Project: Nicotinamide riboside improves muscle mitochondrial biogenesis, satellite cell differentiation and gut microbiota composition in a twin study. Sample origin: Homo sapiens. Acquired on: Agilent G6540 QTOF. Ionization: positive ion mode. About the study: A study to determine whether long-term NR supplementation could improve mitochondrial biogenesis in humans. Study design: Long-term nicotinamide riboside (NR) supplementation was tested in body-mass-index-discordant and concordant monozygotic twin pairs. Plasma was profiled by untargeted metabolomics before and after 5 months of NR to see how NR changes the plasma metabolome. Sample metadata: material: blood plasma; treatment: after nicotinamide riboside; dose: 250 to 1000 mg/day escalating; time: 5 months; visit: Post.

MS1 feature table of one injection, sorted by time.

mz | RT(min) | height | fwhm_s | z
1043.800 | 4.76 | 1.0e3 | 10 | -
413.322 | 4.76 | 8.4e2 | 7 | -
804.842 | 4.76 | 7.6e2 | 8 | -
1485.210 | 4.76 | 7.0e2 | 5 | -
432.915 | 4.76 | 5.0e2 | 7 | -
636.876 | 4.76 | 4.2e2 | 4 | -
1484.711 | 4.77 | 1.1e3 | 8 | 1
457.350 | 4.77 | 5.9e2 | 7 | -
54.923 | 4.77 | 5.0e2 | 6 | -
55.075 | 4.77 | 4.3e2 | 6 | -
355.281 | 4.78 | 1.3e3 | 12 | -
1348.741 | 4.78 | 1.3e3 | 8 | -
1076.787 | 4.78 | 1.2e3 | 9 | -
1213.266 | 4.78 | 6.9e2 | 9 | -
473.345 | 4.78 | 5.1e2 | 11 | -
1553.199 | 4.78 | 4.6e2 | 7 | -
1518.707 | 4.79 | 2.4e3 | 9 | 1
1144.779 | 4.79 | 1.4e3 | 9 | -
940.817 | 4.79 | 1.4e3 | 7 | -
1212.767 | 4.79 | 1.3e3 | 9 | -
217.104 | 4.79 | 1.2e3 | 14 | -
1008.806 | 4.79 | 1.1e3 | 9 | 1
839.838 | 4.79 | 9.7e2 | 10 | -
872.830 | 4.79 | 9.2e2 | 9 | -
1383.735 | 4.79 | 9.1e2 | 8 | 1
1416.726 | 4.79 | 9.0e2 | 9 | -
907.826 | 4.79 | 9.0e2 | 12 | 1
369.293 | 4.79 | 8.2e2 | 6 | -
1349.244 | 4.79 | 5.8e2 | 4 | -
1043.300 | 4.79 | 5.5e2 | 9 | -
1587.192 | 4.79 | 5.1e2 | 7 | 2
1485.222 | 4.79 | 4.6e2 | 8 | -
1586.694 | 4.80 | 2.3e3 | 8 | 1
975.811 | 4.80 | 9.2e2 | 9 | -
1111.790 | 4.80 | 9.2e2 | 10 | 1
1247.259 | 4.80 | 8.2e2 | 9 | 2
1281.255 | 4.80 | 6.9e2 | 9 | -
1417.226 | 4.80 | 6.7e2 | 8 | -
1179.278 | 4.80 | 5.2e2 | 9 | 2
1519.212 | 4.80 | 4.7e2 | 9 | 2
975.309 | 4.80 | 4.5e2 | 6 | -
1553.710 | 4.80 | 4.0e2 | 4 | -
201.110 | 4.81 | 6.2e2 | 6 | -
1009.313 | 4.81 | 5.1e2 | 6 | -
1077.301 | 4.82 | 5.4e2 | 2 | -
414.266 | 4.82 | 4.1e2 | 6 | -
413.268 | 4.83 | 8.2e2 | 7 | -
559.517 | 4.83 | 5.5e2 | 20 | -
123.055 | 4.83 | 4.1e2 | 5 | -
570.457 | 4.84 | 1.3e3 | 49 | -
1100.755 | 4.84 | 7.3e2 | 5 | -
948.814 | 4.84 | 6.3e2 | 6 | -
1016.801 | 4.84 | 6.1e2 | 7 | -
138.055 | 4.84 | 5.6e2 | 16 | -
1152.779 | 4.84 | 5.1e2 | 6 | -
259.153 | 4.84 | 4.2e2 | 6 | -
161.128 | 4.85 | 1.4e3 | 6 | -
608.876 | 4.85 | 1.3e3 | 9 | -
255.098 | 4.85 | 9.0e2 | 3 | -
880.826 | 4.85 | 5.6e2 | 6 | -
1168.743 | 4.85 | 5.5e2 | 5 | -
497.426 | 4.85 | 4.5e2 | 4 | -
173.079 | 4.86 | 1.8e3 | 19 | -
760.819 | 4.86 | 9.2e2 | 6 | -
1304.711 | 4.86 | 7.3e2 | 2 | -
1032.771 | 4.86 | 7.2e2 | 9 | -
896.798 | 4.86 | 7.2e2 | 10 | -
199.129 | 4.86 | 7.0e2 | 6 | -
676.858 | 4.86 | 6.7e2 | 7 | -
222.114 | 4.86 | 5.7e2 | 4 | -
1084.790 | 4.86 | 5.6e2 | 4 | -
1236.724 | 4.86 | 5.3e2 | 6 | -
391.338 | 4.86 | 4.4e2 | 7 | -
311.252 | 4.86 | 3.8e2 | 7 | -
964.782 | 4.87 | 8.7e2 | 5 | -
692.833 | 4.87 | 8.3e2 | 12 | -
540.887 | 4.87 | 8.1e2 | 11 | -
170.128 | 4.87 | 4.3e2 | 6 | -
279.206 | 4.87 | 4.0e2 | 5 | -
556.861 | 4.88 | 8.5e2 | 5 | -
210.160 | 4.88 | 6.6e2 | 7 | -
104.053 | 4.88 | 5.2e2 | 4 | -
266.222 | 4.88 | 5.1e2 | 13 | -
316.321 | 4.88 | 5.0e2 | 6 | -
626.846 | 4.88 | 4.5e2 | 10 | -
468.389 | 4.89 | 1.5e3 | 37 | -
329.997 | 4.89 | 1.4e3 | 2 | -
424.363 | 4.89 | 1.4e3 | 9 | -
194.022 | 4.89 | 1.2e3 | 2 | -
828.808 | 4.89 | 1.1e3 | 9 | -
133.032 | 4.89 | 1.0e3 | 3 | -
228.197 | 4.89 | 7.5e2 | 9 | -
601.944 | 4.89 | 6.5e2 | 2 | -
941.881 | 4.89 | 5.4e2 | 2 | -
805.908 | 4.89 | 5.2e2 | 2 | -
685.433 | 4.89 | 5.1e2 | 16 | -
381.340 | 4.89 | 4.8e2 | 11 | -
873.890 | 4.89 | 4.0e2 | 2 | -
512.415 | 4.90 | 1.3e3 | 40 | -
541.447 | 4.90 | 4.3e2 | 6 | -
144.102 | 4.91 | 2.2e3 | 9 | -
556.858 | 4.91 | 9.9e2 | 12 | -
537.533 | 4.91 | 6.4e2 | 10 | -
378.324 | 4.91 | 6.4e2 | 6 | -
204.132 | 4.91 | 5.2e2 | 4 | -
750.789 | 4.91 | 4.3e2 | 7 | -
157.132 | 4.91 | 4.3e2 | 10 | -
587.546 | 4.92 | 4.1e2 | 6 | -
898.792 | 4.92 | 3.9e2 | 7 | -
333.299 | 4.92 | 3.8e2 | 7 | -
218.920 | 4.93 | 9.6e2 | 6 | -
556.441 | 4.93 | 9.1e2 | 62 | -
624.845 | 4.93 | 9.1e2 | 12 | -
208.135 | 4.93 | 5.6e2 | 18 | -
125.032 | 4.93 | 5.5e2 | 9 | -
168.122 | 4.93 | 4.1e2 | 11 | -
103.955 | 4.94 | 1.9e3 | 14 | -
406.327 | 4.94 | 7.1e2 | 15 | -
701.407 | 4.94 | 4.2e2 | 5 | -
420.885 | 4.95 | 1.3e3 | 12 | -
540.447 | 4.95 | 9.5e2 | 18 | -
309.226 | 4.95 | 4.4e2 | 6 | -
422.881 | 4.95 | 4.3e2 | 10 | -
130.159 | 4.96 | 2.0e3 | 43 | -
352.897 | 4.96 | 8.9e2 | 11 | -
414.267 | 4.96 | 4.9e2 | 9 | -
707.491 | 4.96 | 4.7e2 | 15 | -
158.067 | 4.96 | 4.4e2 | 7 | -
322.284 | 4.96 | 4.4e2 | 12 | -
702.535 | 4.96 | 3.9e2 | 27 | -
105.954 | 4.97 | 1.0e3 | 13 | -
548.829 | 4.97 | 3.9e2 | 3 | -
488.871 | 4.98 | 1.1e3 | 10 | -
250.178 | 4.98 | 9.3e2 | 20 | -
360.324 | 4.98 | 8.7e2 | 15 | -
237.233 | 4.98 | 6.3e2 | 7 | -
435.321 | 4.98 | 6.3e2 | 12 | -
251.183 | 4.98 | 5.5e2 | 7 | -
450.321 | 4.98 | 5.4e2 | 10 | -
478.841 | 4.98 | 3.9e2 | 9 | -
216.922 | 4.99 | 1.8e3 | 10 | -
413.266 | 4.99 | 1.1e3 | 10 | -
284.911 | 4.99 | 8.1e2 | 4 | -
644.495 | 4.99 | 5.0e2 | 16 | -
199.127 | 4.99 | 4.5e2 | 9 | -
144.064 | 4.99 | 4.3e2 | 4 | -
672.522 | 4.99 | 4.0e2 | 4 | -
600.466 | 5.00 | 7.1e2 | 27 | -
658.510 | 5.00 | 6.3e2 | 32 | -
237.170 | 5.00 | 5.3e2 | 13 | -
453.397 | 5.00 | 3.8e2 | 13 | -
272.231 | 5.01 | 5.0e2 | 4 | -
664.460 | 5.01 | 4.5e2 | 9 | -
370.957 | 5.02 | 8.4e2 | 4 | -
142.097 | 5.02 | 5.5e2 | 21 | -
157.134 | 5.02 | 4.7e2 | 11 | -
383.383 | 5.02 | 3.8e2 | 5 | -
196.127 | 5.02 | 3.8e2 | 12 | -
391.337 | 5.02 | 3.8e2 | 5 | -
482.405 | 5.03 | 2.1e3 | 143 | 1
280.987 | 5.03 | 2.1e3 | 5 | -
526.431 | 5.03 | 2.0e3 | 56 | 1
348.976 | 5.03 | 9.9e2 | 3 | -
234.982 | 5.03 | 9.7e2 | 4 | -
174.124 | 5.03 | 7.2e2 | 24 | -
136.110 | 5.03 | 6.4e2 | 6 | -
115.086 | 5.03 | 4.4e2 | 3 | -
513.422 | 5.03 | 4.3e2 | 9 | -
89.060 | 5.03 | 4.1e2 | 10 | -
311.311 | 5.03 | 4.0e2 | 15 | -
541.450 | 5.03 | 3.9e2 | 11 | -
241.155 | 5.04 | 2.0e3 | 27 | -
1163.047 | 5.04 | 8.9e2 | 2 | -
460.969 | 5.04 | 5.5e2 | 4 | -
316.323 | 5.04 | 4.0e2 | 4 | -
571.038 | 5.05 | 1.7e3 | 2 | -
178.087 | 5.05 | 1.5e3 | 3 | -
381.028 | 5.05 | 1.5e3 | 2 | 1
382.379 | 5.05 | 1.4e3 | 9 | -
584.473 | 5.05 | 9.7e2 | 19 | -
1119.084 | 5.05 | 8.4e2 | 2 | -
326.993 | 5.05 | 7.8e2 | 4 | -
204.124 | 5.05 | 7.2e2 | 8 | -
336.315 | 5.05 | 7.1e2 | 7 | -
1141.068 | 5.05 | 6.9e2 | 2 | -
156.078 | 5.05 | 6.5e2 | 4 | -
212.145 | 5.05 | 6.0e2 | 4 | -
618.384 | 5.05 | 5.7e2 | 2 | -
469.392 | 5.05 | 5.2e2 | 16 | -
923.009 | 5.05 | 5.0e2 | 16 | -
919.002 | 5.05 | 3.9e2 | 2 | -
557.446 | 5.06 | 4.8e2 | 17 | -
309.224 | 5.06 | 4.5e2 | 8 | -
198.096 | 5.06 | 4.0e2 | 4 | -
496.420 | 5.07 | 1.2e3 | 33 | -
270.959 | 5.07 | 9.1e2 | 6 | -
114.055 | 5.07 | 5.9e2 | 3 | -
339.344 | 5.08 | 7.4e2 | 12 | -
251.183 | 5.08 | 5.8e2 | 5 | -
272.954 | 5.08 | 5.2e2 | 5 | -
226.952 | 5.09 | 1.8e3 | 5 | -
408.368 | 5.09 | 1.4e3 | 37 | 1
158.067 | 5.09 | 7.5e2 | 6 | -
59.060 | 5.09 | 4.7e2 | 23 | -
216.923 | 5.10 | 9.5e2 | 13 | -
395.355 | 5.10 | 7.9e2 | 22 | -
615.486 | 5.10 | 4.3e2 | 25 | -
391.284 | 5.11 | 1.3e3 | 4 | -
143.117 | 5.11 | 7.7e2 | 16 | -
571.461 | 5.11 | 7.6e2 | 16 | -
227.175 | 5.11 | 7.6e2 | 12 | -
565.565 | 5.11 | 5.4e2 | 9 | -
384.348 | 5.11 | 5.2e2 | 13 | -
295.212 | 5.11 | 4.7e2 | 5 | -
213.195 | 5.11 | 4.6e2 | 4 | -
145.985 | 5.11 | 4.6e2 | 26 | -
158.964 | 5.12 | 2.0e3 | 9 | -
140.068 | 5.12 | 1.9e3 | 3 | -
298.025 | 5.12 | 1.2e3 | 2 | -
55.054 | 5.12 | 8.9e2 | 2 | -
663.453 | 5.12 | 6.7e2 | 18 | -
224.095 | 5.12 | 4.4e2 | 9 | -
288.086 | 5.13 | 5.5e2 | 4 | -
430.161 | 5.14 | 1.9e3 | 4 | -
296.009 | 5.14 | 1.7e3 | 2 | -
228.021 | 5.14 | 9.1e2 | 3 | -
334.136 | 5.14 | 7.1e2 | 4 | -
217.993 | 5.14 | 6.3e2 | 3 | -
308.295 | 5.14 | 6.0e2 | 35 | -
103.039 | 5.14 | 5.6e2 | 2 | -
363.998 | 5.14 | 3.9e2 | 2 | -
154.026 | 5.15 | 1.4e3 | 2 | -
359.124 | 5.15 | 1.4e3 | 4 | -
239.149 | 5.15 | 8.9e2 | 23 | -
60.081 | 5.15 | 8.6e2 | 4 | -
599.233 | 5.15 | 7.3e2 | 2 | -
778.514 | 5.15 | 5.9e2 | 2 | -
160.107 | 5.16 | 9.4e2 | 2 | -
527.433 | 5.16 | 6.2e2 | 11 | -
171.150 | 5.16 | 4.4e2 | 19 | -
226.159 | 5.17 | 8.5e2 | 28 | -
217.104 | 5.17 | 5.4e2 | 8 | -
428.384 | 5.17 | 4.7e2 | 10 | -
158.154 | 5.17 | 4.7e2 | 4 | -
425.366 | 5.17 | 4.5e2 | 35 | -
453.399 | 5.17 | 4.4e2 | 11 | -
435.322 | 5.17 | 4.2e2 | 14 | -
114.055 | 5.18 | 8.3e2 | 6 | -
364.343 | 5.18 | 6.2e2 | 6 | -
316.321 | 5.18 | 5.6e2 | 18 | -
256.175 | 5.18 | 4.1e2 | 15 | -
145.097 | 5.18 | 3.8e2 | 8 | -
111.092 | 5.19 | 6.6e2 | 5 | -
378.323 | 5.19 | 5.0e2 | 7 | -
173.079 | 5.20 | 1.1e3 | 9 | -
382.380 | 5.20 | 9.3e2 | 6 | -
228.197 | 5.20 | 9.1e2 | 15 | -
707.488 | 5.20 | 8.1e2 | 4 | 1
119.016 | 5.20 | 5.4e2 | 2 | -
215.138 | 5.21 | 8.8e2 | 5 | -
209.137 | 5.22 | 5.1e2 | 13 | -
148.096 | 5.22 | 3.8e2 | 5 | -
284.298 | 5.23 | 7.3e2 | 7 | -
141.102 | 5.23 | 4.7e2 | 29 | -
157.169 | 5.23 | 4.3e2 | 29 | -
308.292 | 5.24 | 5.9e2 | 18 | -
128.080 | 5.24 | 5.8e2 | 9 | -
245.162 | 5.26 | 1.7e3 | 3 | -
266.224 | 5.26 | 5.7e2 | 16 | -
272.232 | 5.26 | 5.1e2 | 8 | -
168.123 | 5.27 | 1.1e3 | 7 | -
157.132 | 5.27 | 7.0e2 | 4 | -
243.288 | 5.27 | 5.9e2 | 7 | -
288.088 | 5.27 | 5.3e2 | 4 | -
628.499 | 5.27 | 4.8e2 | 9 | -
409.372 | 5.27 | 4.5e2 | 6 | -
90.935 | 5.28 | 4.4e2 | 12 | -
242.223 | 5.29 | 5.5e2 | 4 | -
152.071 | 5.29 | 3.9e2 | 9 | -
256.175 | 5.29 | 3.8e2 | 3 | -
222.113 | 5.30 | 1.0e3 | 33 | -
685.433 | 5.30 | 1.0e3 | 9 | -
376.299 | 5.30 | 7.6e2 | 3 | -
199.129 | 5.30 | 6.4e2 | 4 | -
453.395 | 5.30 | 6.0e2 | 4 | -
380.337 | 5.31 | 1.2e3 | 86 | -
377.326 | 5.31 | 7.7e2 | 54 | -
557.444 | 5.31 | 5.2e2 | 11 | -
165.113 | 5.31 | 3.9e2 | 8 | -
614.484 | 5.32 | 1.1e3 | 48 | -
569.382 | 5.32 | 4.7e2 | 19 | -
276.196 | 5.32 | 4.1e2 | 12 | -
457.160 | 5.33 | 5.2e2 | 17 | -
446.133 | 5.33 | 4.6e2 | 9 | -
123.045 | 5.34 | 1.7e3 | 3 | -
416.146 | 5.34 | 1.3e3 | 17 | 1
599.234 | 5.34 | 8.2e2 | 7 | -
150.112 | 5.34 | 7.6e2 | 7 | -
336.310 | 5.34 | 6.3e2 | 23 | -
330.096 | 5.34 | 5.9e2 | 7 | -
147.044 | 5.35 | 1.2e3 | 2 | -
406.329 | 5.35 | 9.6e2 | 24 | 1
119.050 | 5.35 | 8.6e2 | 2 | -
334.138 | 5.35 | 6.1e2 | 21 | -
390.105 | 5.35 | 5.7e2 | 2 | -
146.090 | 5.35 | 4.9e2 | 4 | -
360.126 | 5.35 | 4.8e2 | 15 | -
415.056 | 5.35 | 4.6e2 | 2 | -
502.203 | 5.35 | 4.2e2 | 4 | -
221.096 | 5.36 | 9.7e2 | 2 | -
79.989 | 5.36 | 8.0e2 | 8 | -
155.080 | 5.36 | 7.1e2 | 6 | -
376.306 | 5.37 | 8.4e2 | 10 | -
142.097 | 5.37 | 7.1e2 | 13 | -
450.319 | 5.37 | 6.6e2 | 21 | -
528.199 | 5.37 | 5.0e2 | 12 | -
362.329 | 5.37 | 4.1e2 | 10 | -
265.113 | 5.37 | 4.0e2 | 12 | -
367.142 | 5.38 | 1.9e3 | 12 | 1
359.125 | 5.38 | 1.9e3 | 21 | -
211.070 | 5.38 | 9.1e2 | 5 | -
560.305 | 5.38 | 6.9e2 | 2 | -
228.195 | 5.38 | 6.4e2 | 11 | -
309.228 | 5.38 | 6.3e2 | 9 | -
224.095 | 5.38 | 5.9e2 | 14 | -
208.134 | 5.38 | 5.6e2 | 20 | -
472.170 | 5.38 | 5.4e2 | 8 | -
388.353 | 5.38 | 4.9e2 | 15 | -
565.565 | 5.38 | 4.6e2 | 8 | -
289.291 | 5.38 | 4.5e2 | 4 | -
276.143 | 5.39 | 2.3e3 | 3 | -
386.123 | 5.39 | 1.4e3 | 17 | -
686.437 | 5.39 | 5.7e2 | 22 | -
243.287 | 5.39 | 5.6e2 | 20 | -
291.085 | 5.39 | 5.2e2 | 9 | -
157.097 | 5.39 | 4.8e2 | 4 | -
632.365 | 5.39 | 4.5e2 | 4 | -
391.342 | 5.39 | 4.4e2 | 29 | -
171.149 | 5.39 | 4.1e2 | 19 | -
394.169 | 5.39 | 4.0e2 | 4 | -
237.168 | 5.40 | 6.6e2 | 15 | -
148.097 | 5.40 | 6.3e2 | 7 | -
330.099 | 5.40 | 5.1e2 | 13 | -
322.285 | 5.40 | 4.3e2 | 23 | -
164.128 | 5.40 | 4.3e2 | 6 | -
143.081 | 5.41 | 1.3e3 | 3 | -
240.095 | 5.42 | 9.2e2 | 3 | -
187.079 | 5.42 | 6.9e2 | 5 | -
226.159 | 5.42 | 6.6e2 | 12 | -
281.195 | 5.42 | 4.0e2 | 4 | -
155.083 | 5.43 | 7.7e2 | 4 | -
265.022 | 5.43 | 7.5e2 | 7 | -
513.419 | 5.43 | 5.4e2 | 23 | -
358.306 | 5.43 | 5.0e2 | 16 | -
145.101 | 5.43 | 4.4e2 | 5 | -
138.058 | 5.44 | 9.9e2 | 18 | -
244.079 | 5.44 | 9.1e2 | 10 | -
295.211 | 5.44 | 8.0e2 | 9 | -
155.117 | 5.44 | 4.6e2 | 5 | -
198.127 | 5.45 | 2.0e3 | 123 | -
124.043 | 5.45 | 1.5e3 | 3 | -
145.049 | 5.45 | 7.7e2 | 7 | -
195.185 | 5.45 | 5.1e2 | 18 | -
188.102 | 5.46 | 1.1e3 | 3 | -
390.106 | 5.46 | 9.5e2 | 9 | -
378.322 | 5.46 | 4.7e2 | 10 | -
408.368 | 5.47 | 1.3e3 | 81 | 1
199.130 | 5.47 | 1.1e3 | 15 | -
163.060 | 5.47 | 8.9e2 | 14 | -
206.061 | 5.47 | 7.4e2 | 12 | -
414.268 | 5.47 | 6.9e2 | 20 | -
394.164 | 5.47 | 6.6e2 | 9 | -
189.088 | 5.47 | 4.3e2 | 4 | -
266.172 | 5.48 | 1.0e3 | 20 | -
85.029 | 5.48 | 5.1e2 | 6 | -
865.498 | 5.48 | 3.8e2 | 18 | -
407.074 | 5.49 | 7.5e2 | 9 | -
195.073 | 5.49 | 6.4e2 | 3 | -
181.091 | 5.49 | 6.3e2 | 5 | -
239.148 | 5.49 | 5.7e2 | 5 | -
156.113 | 5.49 | 5.1e2 | 15 | -
169.061 | 5.49 | 4.5e2 | 9 | -
152.071 | 5.49 | 4.1e2 | 10 | -
412.087 | 5.50 | 7.4e2 | 13 | -
143.118 | 5.50 | 6.4e2 | 4 | -
123.055 | 5.50 | 4.6e2 | 10 | -
413.084 | 5.51 | 1.5e3 | 16 | -
407.079 | 5.51 | 5.5e2 | 5 | -
387.128 | 5.51 | 5.4e2 | 12 | -
285.303 | 5.51 | 3.9e2 | 6 | -
145.097 | 5.52 | 7.5e2 | 7 | -
182.985 | 5.52 | 5.7e2 | 7 | -
80.948 | 5.53 | 1.6e3 | 14 | -
502.201 | 5.53 | 6.5e2 | 20 | -
82.945 | 5.53 | 6.1e2 | 9 | -
265.024 | 5.53 | 5.5e2 | 7 | -
384.349 | 5.53 | 4.3e2 | 3 | -
197.130 | 5.53 | 3.9e2 | 4 | -
413.266 | 5.54 | 2.0e3 | 22 | -
161.092 | 5.54 | 5.9e2 | 4 | -
